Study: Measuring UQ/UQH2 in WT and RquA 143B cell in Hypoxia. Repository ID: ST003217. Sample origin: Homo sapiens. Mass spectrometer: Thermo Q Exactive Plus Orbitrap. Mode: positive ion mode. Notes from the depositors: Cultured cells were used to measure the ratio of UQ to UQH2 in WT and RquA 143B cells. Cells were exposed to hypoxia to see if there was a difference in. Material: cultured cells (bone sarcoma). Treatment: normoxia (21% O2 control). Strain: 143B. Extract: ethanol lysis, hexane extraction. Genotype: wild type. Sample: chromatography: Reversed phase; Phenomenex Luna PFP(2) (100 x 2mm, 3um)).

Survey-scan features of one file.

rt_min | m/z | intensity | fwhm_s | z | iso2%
4.11 | 764.520 | 5.3e5 | 9 | - | -
4.11 | 648.389 | 3.7e5 | 1 | 1 | 10
4.14 | 899.605 | 3.0e5 | 3 | 1 | 23
4.15 | 750.579 | 2.9e5 | 2 | 1 | -
4.15 | 728.603 | 3.3e5 | 1 | 1 | -
4.16 | 615.629 | 3.3e5 | 16 | - | -
4.16 | 770.578 | 5.5e5 | 2 | - | -
4.16 | 894.651 | 2.9e5 | 3 | 1 | 25
4.17 | 746.574 | 5.1e5 | 9 | 1 | 17
4.17 | 744.568 | 4.1e5 | 2 | 1 | -
4.17 | 803.543 | 1.9e6 | 1 | 1 | -
4.17 | 798.591 | 6.1e5 | 2 | 1 | -
4.17 | 819.514 | 3.6e5 | 2 | 1 | -
4.18 | 678.556 | 2.9e5 | 1 | 1 | -
4.18 | 970.711 | 4.3e5 | 2 | 1 | 27
4.19 | 910.646 | 3.7e5 | 2 | 1 | 19
4.19 | 915.601 | 9.7e5 | 2 | 1 | -
4.19 | 931.576 | 4.4e5 | 2 | 1 | -
4.22 | 941.616 | 1.9e6 | 2 | 1 | -
4.22 | 957.587 | 9.6e5 | 2 | 1 | 21
4.22 | 615.369 | 1.6e6 | 1 | 1 | 12
4.22 | 632.395 | 1.4e6 | 1 | 1 | 11
4.22 | 934.642 | 5.1e6 | 1 | 1 | 27
4.22 | 723.144 | 3.1e5 | 1 | 1 | 54
4.23 | 702.214 | 6.0e6 | 1 | 1 | 53
4.23 | 955.570 | 1.4e6 | 1 | 1 | -
4.23 | 939.595 | 9.3e5 | 1 | 1 | -
4.23 | 607.391 | 5.3e5 | 1 | 1 | 9
4.23 | 707.192 | 2.8e5 | 1 | - | -
4.23 | 690.543 | 3.0e5 | 2 | 1 | -
4.23 | 967.630 | 3.0e5 | 2 | 1 | -
4.23 | 674.516 | 5.0e5 | 1 | 1 | 15
4.24 | 725.517 | 3.2e6 | 1 | 1 | 12
4.24 | 741.491 | 1.6e6 | 1 | 1 | 18
4.24 | 720.562 | 1.3e6 | 2 | 1 | 21
4.25 | 901.622 | 2.1e6 | 3 | 1 | 17
4.25 | 917.596 | 1.1e6 | 2 | 1 | 23
4.25 | 896.667 | 5.0e5 | 2 | 1 | 18
4.26 | 767.505 | 2.8e6 | 2 | 1 | 20
4.26 | 746.578 | 2.4e6 | 2 | 1 | -
